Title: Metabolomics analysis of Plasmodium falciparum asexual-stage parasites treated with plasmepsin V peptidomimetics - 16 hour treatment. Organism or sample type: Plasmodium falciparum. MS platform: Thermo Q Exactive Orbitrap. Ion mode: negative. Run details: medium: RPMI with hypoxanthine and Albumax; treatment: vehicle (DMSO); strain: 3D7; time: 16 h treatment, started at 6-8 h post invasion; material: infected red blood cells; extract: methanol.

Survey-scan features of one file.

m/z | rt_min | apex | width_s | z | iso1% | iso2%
350.103 | 13.89 | 7.5e4 | 9 | - | - | -
540.518 | 13.89 | 7.5e4 | 7 | - | - | -
388.659 | 13.89 | 7.1e4 | 7 | - | - | -
170.855 | 13.89 | 6.2e4 | 14 | - | - | -
357.088 | 13.89 | 6.0e4 | 10 | - | - | -
130.957 | 13.89 | 6.0e4 | 8 | - | - | -
651.144 | 13.89 | 4.8e4 | 8 | - | - | -
452.609 | 13.89 | 4.6e4 | 10 | - | - | -
393.923 | 13.89 | 4.6e4 | 12 | - | - | -
318.720 | 13.91 | 2.2e5 | 15 | - | - | -
256.767 | 13.91 | 2.0e5 | 13 | - | - | -
98.974 | 13.91 | 1.4e5 | 23 | - | - | -
244.788 | 13.91 | 1.1e5 | 15 | - | - | -
348.987 | 13.91 | 9.7e4 | 16 | - | - | -
394.650 | 13.91 | 8.0e4 | 9 | - | - | -
466.586 | 13.91 | 7.9e4 | 9 | - | - | -
96.922 | 13.91 | 7.7e4 | 14 | - | - | -
410.625 | 13.91 | 7.2e4 | 4 | - | - | -
468.583 | 13.91 | 6.1e4 | 7 | - | - | -
484.557 | 13.91 | 6.1e4 | 8 | - | - | -
542.516 | 13.91 | 5.7e4 | 7 | - | - | -
450.612 | 13.91 | 5.5e4 | 6 | - | - | -
331.080 | 13.91 | 4.6e4 | 10 | - | - | -
96.959 | 13.92 | 1.4e5 | 17 | - | - | -
336.692 | 13.92 | 1.2e5 | 13 | - | - | -
285.046 | 13.92 | 1.2e5 | 10 | - | - | -
392.653 | 13.92 | 1.0e5 | 12 | - | - | -
350.984 | 13.92 | 7.1e4 | 16 | - | - | -
207.068 | 13.92 | 6.5e4 | 10 | - | - | -
377.086 | 13.92 | 4.8e4 | 8 | - | - | -
535.879 | 13.92 | 4.7e4 | 6 | - | - | -
224.165 | 13.92 | 4.6e4 | 9 | - | - | -
112.896 | 13.94 | 2.0e5 | 20 | - | - | -
210.932 | 13.94 | 1.4e5 | 9 | - | - | -
132.946 | 13.94 | 1.2e5 | 8 | - | - | -
408.627 | 13.94 | 8.8e4 | 10 | - | - | -
406.630 | 13.94 | 8.4e4 | 12 | - | - | -
99.970 | 13.94 | 8.1e4 | 19 | - | - | -
464.589 | 13.94 | 7.7e4 | 10 | - | - | -
213.008 | 13.94 | 7.5e4 | 9 | - | - | -
482.560 | 13.94 | 7.2e4 | 9 | - | - | -
169.098 | 13.94 | 6.1e4 | 9 | - | - | -
364.119 | 13.94 | 5.3e4 | 6 | - | - | -
267.072 | 13.94 | 5.0e4 | 8 | - | - | -
193.018 | 13.94 | 4.7e4 | 16 | - | - | -
347.076 | 13.95 | 2.0e5 | 13 | - | - | -
145.051 | 13.95 | 8.3e4 | 22 | - | - | -
262.759 | 13.95 | 7.9e4 | 9 | - | - | -
641.762 | 13.95 | 6.3e4 | 12 | - | - | -
221.067 | 13.95 | 5.3e4 | 22 | - | - | -
417.180 | 13.95 | 5.2e4 | 13 | - | - | -
652.139 | 13.95 | 5.1e4 | 5 | - | - | -
241.012 | 13.95 | 4.7e4 | 6 | - | - | -
134.943 | 13.95 | 4.7e4 | 8 | - | - | -
627.786 | 13.95 | 4.6e4 | 9 | - | - | -
334.694 | 13.97 | 2.2e5 | 15 | - | - | -
330.700 | 13.97 | 1.3e5 | 15 | - | - | -
131.046 | 13.97 | 6.7e4 | 14 | - | - | -
625.788 | 13.97 | 6.6e4 | 10 | - | - | -
418.968 | 13.97 | 6.2e4 | 17 | - | - | -
236.105 | 13.97 | 5.1e4 | 16 | - | - | -
149.046 | 13.99 | 1.5e5 | 21 | - | - | -
410.124 | 13.99 | 1.3e5 | 13 | - | - | -
650.141 | 13.99 | 1.2e5 | 12 | - | - | -
193.035 | 13.99 | 8.1e4 | 11 | - | - | -
170.997 | 13.99 | 7.1e4 | 10 | - | - | -
330.156 | 13.99 | 6.6e4 | 7 | - | - | -
131.035 | 13.99 | 6.4e4 | 8 | - | - | -
480.562 | 13.99 | 5.4e4 | 10 | - | - | -
567.828 | 14.00 | 1.7e5 | 10 | - | - | -
249.109 | 14.00 | 1.2e5 | 12 | - | - | -
161.046 | 14.00 | 1.1e5 | 56 | - | - | -
551.853 | 14.00 | 1.1e5 | 10 | - | - | -
549.856 | 14.00 | 9.0e4 | 12 | - | - | -
96.964 | 14.00 | 8.7e4 | 23 | - | - | -
89.024 | 14.00 | 7.7e4 | 14 | - | - | -
553.851 | 14.00 | 7.0e4 | 8 | - | - | -
331.150 | 14.00 | 7.0e4 | 16 | - | - | -
939.645 | 14.00 | 5.5e4 | 12 | - | - | -
100.971 | 14.00 | 5.4e4 | 25 | - | - | -
312.909 | 14.00 | 4.9e4 | 7 | - | - | -
306.018 | 14.02 | 1.9e5 | 8 | - | - | -
455.939 | 14.02 | 1.3e5 | 11 | - | - | -
477.922 | 14.02 | 1.3e5 | 13 | - | - | -
323.039 | 14.02 | 9.1e4 | 6 | - | - | -
96.976 | 14.02 | 8.5e4 | 30 | - | - | -
495.893 | 14.02 | 8.0e4 | 12 | - | - | -
246.082 | 14.02 | 7.1e4 | 8 | - | - | -
129.056 | 14.02 | 6.6e4 | 9 | - | - | -
299.025 | 14.02 | 5.1e4 | 6 | - | - | -
171.832 | 14.03 | 2.5e5 | 11 | - | - | -
329.153 | 14.03 | 2.4e5 | 18 | - | - | -
136.863 | 14.03 | 1.6e5 | 26 | - | - | -
565.831 | 14.03 | 1.2e5 | 10 | - | - | -
218.067 | 14.03 | 1.1e5 | 13 | - | - | -
403.989 | 14.03 | 1.0e5 | 10 | - | - | -
195.019 | 14.03 | 8.0e4 | 9 | - | - | -
349.073 | 14.03 | 7.4e4 | 10 | - | - | -
195.076 | 14.03 | 6.5e4 | 7 | - | - | -
167.837 | 14.05 | 2.3e5 | 15 | - | - | -
493.895 | 14.05 | 2.3e5 | 16 | - | - | -
175.061 | 14.05 | 1.2e5 | 19 | - | - | -
364.036 | 14.05 | 1.0e5 | 14 | - | - | -
389.835 | 14.05 | 1.0e5 | 10 | - | - | -
237.125 | 14.05 | 8.7e4 | 13 | - | - | -
315.902 | 14.05 | 8.6e4 | 14 | - | - | -
673.100 | 14.05 | 7.1e4 | 8 | - | - | -
191.056 | 14.05 | 6.9e4 | 11 | - | - | -
800.968 | 14.05 | 6.3e4 | 11 | - | - | -
491.898 | 14.06 | 2.6e5 | 15 | - | - | -
168.036 | 14.06 | 2.4e5 | 16 | - | - | -
401.991 | 14.06 | 2.4e5 | 18 | - | - | -
136.923 | 14.06 | 1.6e5 | 26 | - | - | -
475.924 | 14.06 | 1.5e5 | 13 | - | - | -
453.942 | 14.06 | 1.3e5 | 11 | - | - | -
143.046 | 14.06 | 1.2e5 | 15 | - | - | -
371.219 | 14.06 | 1.0e5 | 24 | - | - | -
569.825 | 14.06 | 8.8e4 | 9 | - | - | -
313.904 | 14.06 | 8.2e4 | 14 | - | - | -
329.062 | 14.08 | 8.0e4 | 12 | - | - | -
354.053 | 14.08 | 6.5e4 | 4 | - | - | -
171.066 | 14.08 | 6.1e4 | 8 | - | - | -
698.897 | 14.08 | 5.2e4 | 8 | - | - | -
342.053 | 14.10 | 2.0e5 | 13 | - | - | -
435.136 | 14.10 | 8.4e4 | 7 | - | - | -
635.145 | 14.10 | 7.7e4 | 8 | - | - | -
177.041 | 14.10 | 7.4e4 | 7 | - | - | -
177.034 | 14.10 | 5.6e4 | 9 | - | - | -
304.062 | 14.10 | 5.3e4 | 9 | - | - | -
174.829 | 14.11 | 2.4e5 | 12 | - | - | -
176.826 | 14.11 | 7.2e4 | 9 | - | - | -
87.056 | 14.11 | 6.1e4 | 7 | - | - | -
136.892 | 14.13 | 2.3e5 | 37 | - | - | -
109.004 | 14.13 | 2.1e5 | 215 | - | - | -
288.066 | 14.13 | 1.9e5 | 12 | - | - | -
210.089 | 14.13 | 1.1e5 | 4 | - | - | -
219.979 | 14.13 | 9.6e4 | 18 | - | - | -
92.933 | 14.13 | 9.4e4 | 21 | - | - | -
597.388 | 14.13 | 8.7e4 | 17 | - | - | -
513.076 | 14.13 | 7.5e4 | 4 | - | - | -
725.051 | 14.13 | 7.2e4 | 7 | - | - | -
153.532 | 14.13 | 6.7e4 | 7 | - | - | -
585.012 | 14.13 | 6.5e4 | 7 | - | - | -
160.007 | 14.13 | 6.3e4 | 9 | - | - | -
245.043 | 14.13 | 6.2e4 | 6 | - | - | -
254.078 | 14.14 | 1.6e5 | 14 | - | - | -
112.986 | 14.14 | 8.7e4 | 7 | - | - | -
203.985 | 14.14 | 8.2e4 | 10 | - | - | -
371.040 | 14.14 | 7.1e4 | 8 | - | - | -
727.038 | 14.14 | 6.8e4 | 6 | - | - | -
622.969 | 14.14 | 4.5e4 | 12 | - | - | -
511.079 | 14.16 | 1.5e5 | 12 | - | - | -
551.032 | 14.16 | 1.0e5 | 12 | - | - | -
306.153 | 14.16 | 8.2e4 | 12 | - | - | -
624.966 | 14.16 | 7.5e4 | 10 | - | - | -
782.188 | 14.16 | 6.8e4 | 9 | - | - | -
195.811 | 14.17 | 1.8e5 | 38 | - | - | -
188.057 | 14.17 | 1.3e5 | 27 | - | - | -
279.925 | 14.17 | 7.6e4 | 7 | - | - | -
143.035 | 14.17 | 5.7e4 | 17 | - | - | -
689.074 | 14.19 | 1.4e5 | 14 | - | - | -
475.102 | 14.19 | 1.2e5 | 11 | - | - | -
190.039 | 14.19 | 1.2e5 | 9 | - | - | -
277.928 | 14.19 | 1.1e5 | 8 | - | - | -
297.108 | 14.19 | 9.1e4 | 9 | - | - | -
112.052 | 14.19 | 6.6e4 | 13 | - | - | -
615.162 | 14.19 | 6.5e4 | 12 | - | - | -
820.146 | 14.19 | 6.1e4 | 6 | - | - | -
533.061 | 14.19 | 6.0e4 | 11 | - | - | -
157.051 | 14.19 | 5.9e4 | 10 | - | - | -
135.541 | 14.19 | 5.5e4 | 8 | - | - | -
205.992 | 14.20 | 1.9e5 | 12 | - | - | -
549.034 | 14.20 | 1.6e5 | 15 | - | - | -
188.021 | 14.20 | 9.9e4 | 6 | - | - | -
168.043 | 14.20 | 6.8e4 | 11 | - | - | -
306.145 | 14.22 | 2.7e5 | 6 | - | - | -
306.020 | 14.22 | 2.4e5 | 6 | - | - | -
96.960 | 14.22 | 5.6e4 | 7 | - | - | -
246.814 | 14.22 | 5.5e4 | 6 | - | - | -
218.035 | 14.24 | 1.1e5 | 20 | - | - | -
243.948 | 14.25 | 7.8e4 | 9 | - | - | -
172.882 | 14.25 | 5.3e4 | 12 | - | - | -
586.992 | 14.25 | 5.2e4 | 7 | - | - | -
341.907 | 14.25 | 5.0e4 | 9 | - | - | -
131.059 | 14.25 | 4.7e4 | 5 | - | - | -
299.088 | 14.27 | 2.1e5 | 8 | - | - | -
131.066 | 14.27 | 1.7e5 | 15 | - | - | -
250.094 | 14.27 | 1.7e5 | 20 | - | - | -
241.951 | 14.27 | 1.3e5 | 9 | - | - | -
373.020 | 14.27 | 5.3e4 | 7 | - | - | -
443.989 | 14.27 | 5.3e4 | 10 | - | - | -
227.995 | 14.27 | 5.2e4 | 6 | - | - | -
489.143 | 14.27 | 4.7e4 | 5 | - | - | -
152.044 | 14.28 | 1.0e5 | 11 | - | - | -
513.057 | 14.28 | 8.4e4 | 8 | - | - | -
228.848 | 14.28 | 7.6e4 | 12 | - | - | -
394.147 | 14.28 | 6.8e4 | 6 | - | - | -
481.946 | 14.28 | 6.0e4 | 9 | - | - | -
334.126 | 14.28 | 5.6e4 | 11 | - | - | -
337.044 | 14.28 | 5.5e4 | 9 | - | - | -
